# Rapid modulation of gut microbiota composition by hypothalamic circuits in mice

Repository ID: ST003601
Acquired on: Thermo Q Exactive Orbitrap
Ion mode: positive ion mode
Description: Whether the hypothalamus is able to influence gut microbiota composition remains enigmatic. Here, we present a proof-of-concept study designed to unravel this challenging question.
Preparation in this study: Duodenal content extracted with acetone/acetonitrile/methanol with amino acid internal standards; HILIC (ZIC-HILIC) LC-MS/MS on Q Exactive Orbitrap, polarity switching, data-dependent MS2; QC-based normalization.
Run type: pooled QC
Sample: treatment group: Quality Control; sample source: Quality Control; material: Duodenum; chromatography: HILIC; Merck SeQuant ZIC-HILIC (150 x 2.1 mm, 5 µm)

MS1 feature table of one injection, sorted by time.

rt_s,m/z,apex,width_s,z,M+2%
477,141.1134,4.8e5,39,-,-
477,88.1120,4.6e5,55,-,-
477,155.0814,4.4e5,13,-,-
477,120.0807,4.3e5,16,-,-
477,88.0392,4.2e5,59,-,-
477,350.2069,4.2e5,23,-,-
477,433.2465,4.1e5,16,-,-
477,425.2753,3.9e5,13,-,-
477,105.0423,3.2e5,29,-,-
477,79.9898,2.3e5,33,-,-
477,171.1491,2.2e5,55,-,-
477,195.1227,1.6e5,55,-,-
477,194.1174,1.5e5,16,-,-
477,125.0709,1.5e5,62,-,-
477,486.3282,1.4e5,26,-,-
477,197.0009,1.4e5,29,-,-
477,473.2756,1.3e5,33,-,-
477,143.0816,1.2e5,36,-,-
477,357.3553,1.1e5,78,-,-
477,224.0116,1.1e5,33,-,-
477,184.9855,1.1e5,16,-,-
477,113.0708,1.0e5,62,-,-
477,131.5335,9.6e4,55,-,-
477,130.5332,8.2e4,52,-,-
477,126.0661,8.1e4,62,-,-
477,124.0869,7.7e4,23,-,-
477,97.0759,7.5e4,55,-,-
477,115.0632,7.0e4,59,-,-
477,181.9881,5.2e4,16,-,-
477,92.0368,4.8e4,16,-,-
481,512.3440,1.1e6,13,-,-
481,146.1175,1.1e6,13,-,-
481,445.3016,4.1e5,16,1,-
481,116.1070,4.1e5,13,-,-
481,334.1790,3.9e5,17,-,-
481,124.0757,3.9e5,16,-,-
481,181.0970,1.6e5,16,-,-
481,472.3123,1.6e5,16,-,-
481,112.0757,1.2e5,62,-,-
481,487.3125,1.1e5,16,-,-
481,134.0811,8.8e4,16,-,-
484,792.5886,4.2e5,13,1,-
484,473.2968,3.1e5,20,-,-
484,152.0566,2.8e5,16,-,-
487,413.2755,7.0e5,13,-,-
487,804.5535,6.9e5,13,-,-
487,346.2332,6.5e5,13,1,-
487,794.6047,6.3e5,13,1,-
487,336.1912,4.2e5,17,-,-
491,217.1545,1.2e6,10,-,-
491,387.2597,9.4e5,13,-,-
491,76.0757,5.1e5,23,-,-
491,175.1076,4.3e5,10,-,-
491,798.5942,1.4e5,13,-,-
491,140.0817,1.4e5,30,-,-
491,184.0644,9.1e4,20,-,-
491,820.6200,8.0e4,13,-,-
494,60.0810,1.2e6,17,-,-
494,768.5882,1.2e6,13,-,-
494,116.1069,4.4e5,10,-,-
494,742.5741,2.3e5,10,-,-
494,770.6007,8.1e4,13,-,-
497,399.2597,7.8e5,20,1,-
497,443.2860,1.7e5,17,-,-
500,175.1100,1.9e6,17,-,-
500,144.0807,1.3e6,10,-,-
500,772.5840,1.3e6,13,1,17
500,167.0834,9.9e5,13,-,-
500,800.6150,5.8e5,19,1,-
500,744.5538,2.9e5,19,-,-
500,184.0724,1.3e5,20,-,-
504,861.6678,1.6e6,16,1,-
504,215.1387,1.3e6,13,-,-
504,744.5890,5.4e5,16,-,-
504,87.3971,3.7e5,10,-,-
507,336.1907,7.2e5,13,-,-
507,104.0902,6.5e5,16,-,-
507,104.0770,3.1e5,20,-,-
507,104.1246,3.1e5,16,-,-
510,104.1008,1.9e6,13,-,-
510,104.1126,1.8e6,19,-,-
510,442.2653,6.2e5,13,-,-
510,440.3364,2.8e5,39,-,-
510,61.0844,2.2e5,19,-,-
513,263.1385,1.6e6,16,1,-
513,209.0918,1.2e6,9,-,-
513,385.2438,9.4e5,19,-,-
513,139.1140,9.2e5,16,-,-
513,74.0963,8.9e5,13,-,-
513,429.2700,8.4e5,19,1,-
513,138.1218,8.2e5,9,-,-
513,417.2335,8.0e5,9,-,-
513,139.1131,7.8e5,13,-,-
513,530.2969,7.7e5,16,-,-
513,810.5980,6.9e5,16,-,-
513,320.1630,6.6e5,19,-,-
513,762.5971,5.8e5,13,-,-
513,141.1233,4.6e5,19,-,-
513,104.1189,4.3e5,16,-,-
513,500.3074,3.9e5,26,-,-
513,346.1966,3.8e5,13,-,-
513,425.2754,3.5e5,16,-,-
513,463.2546,3.0e5,22,-,-
513,92.0022,2.0e5,22,-,-
513,124.0586,2.0e5,39,-,-
513,477.2347,1.3e5,23,-,-
513,780.4685,1.2e5,29,-,-
513,89.5066,1.1e5,35,-,-
516,144.9821,1.4e6,22,-,-
516,88.0757,6.9e5,26,-,-
516,326.2069,6.5e5,22,-,-
516,360.2121,6.5e5,13,-,-
516,360.1911,6.3e5,19,-,-
516,417.2704,5.6e5,13,-,-
516,131.1179,4.4e5,16,-,-
516,168.0766,3.2e5,131,-,-
516,70.0652,3.1e5,22,-,-
516,85.0282,2.8e5,16,-,-
516,158.1173,2.4e5,16,-,-
516,174.1123,1.9e5,19,-,-
520,74.0964,1.5e6,16,-,-
520,811.6678,1.4e6,10,1,-
520,118.0651,1.2e6,19,-,-
520,295.1647,9.7e5,32,-,-
520,302.1494,9.1e5,13,-,-
520,182.9850,8.6e5,26,-,-
520,110.0199,8.4e5,39,-,-
520,146.9803,6.4e5,22,-,-
520,785.6517,6.2e5,10,-,-
520,148.1215,5.8e5,10,-,-
520,112.0505,5.4e5,13,-,-
520,147.1145,5.2e5,13,-,-
520,393.2127,5.2e5,13,-,-
520,122.0964,4.5e5,90,-,-
520,374.2282,4.0e5,29,-,-
520,504.2816,3.7e5,22,-,-
520,407.2285,3.4e5,16,-,-
520,444.2812,3.3e5,26,-,-
520,533.3252,3.3e5,26,1,-
520,787.6629,3.2e5,10,-,-
520,88.1120,3.0e5,42,-,-
520,445.2653,2.6e5,19,-,-
520,87.0440,2.2e5,13,-,-
520,449.2404,2.2e5,10,-,-
520,354.3362,2.2e5,65,-,-
523,403.2545,1.8e6,16,1,-
523,84.0807,1.8e6,78,-,-
523,389.2390,1.4e6,10,-,-
523,300.1914,1.2e6,19,1,-
523,231.1701,1.1e6,10,-,-
523,72.0808,6.6e5,26,-,-
523,759.6352,5.4e5,10,-,-
523,515.3179,2.1e5,19,-,-
523,194.0481,1.5e5,49,-,-
526,312.1913,1.8e6,13,-,-
526,318.2018,1.8e6,10,-,-
526,345.2129,1.5e6,10,-,-
526,132.1435,1.4e6,13,-,-
526,731.6051,1.3e6,13,-,-
526,132.1115,1.0e6,22,-,-
526,359.2283,1.0e6,29,-,-
526,442.2655,7.2e5,10,-,-
526,415.2545,6.3e5,19,-,-
526,132.1379,4.7e5,13,-,-
526,140.1253,4.5e5,19,-,-
526,150.0775,3.9e5,13,-,-
526,83.0811,3.2e5,32,-,-
526,115.0748,2.9e5,19,-,-
526,200.1645,2.1e5,26,-,-
526,405.2132,1.9e5,19,-,-
526,224.0115,1.1e5,19,-,-
526,110.5216,8.4e4,16,-,-
529,719.5678,3.6e5,16,-,-
529,330.2017,2.7e5,13,-,-
533,144.0808,1.5e6,23,-,-
533,132.0808,1.2e6,10,-,-
533,383.2283,1.1e6,13,-,-
533,60.0810,7.3e5,20,-,-
533,391.2004,5.9e5,10,-,-
533,560.3079,5.4e5,16,1,-
533,172.1192,4.9e5,13,-,-
533,474.2916,3.2e5,13,-,-
533,359.1032,2.9e5,13,-,-
533,106.0523,1.5e5,55,-,-
533,69.0448,1.2e5,39,-,-
533,344.1631,8.3e4,29,-,-
536,274.1757,1.3e6,19,1,-
536,114.0913,1.2e6,26,-,-
536,417.2338,8.6e5,19,-,-
536,184.0721,7.8e5,19,-,-
536,72.0808,6.4e5,32,-,-
536,346.1968,6.3e5,13,-,-
536,176.1280,5.9e5,19,-,-
536,134.1174,5.5e5,10,-,-
536,186.1124,4.9e5,10,-,-
536,114.0550,4.2e5,13,-,-
536,352.1864,3.9e5,13,-,-
536,431.2494,3.2e5,39,-,-
536,115.0866,1.7e5,81,-,-
536,364.1879,1.7e5,26,-,-
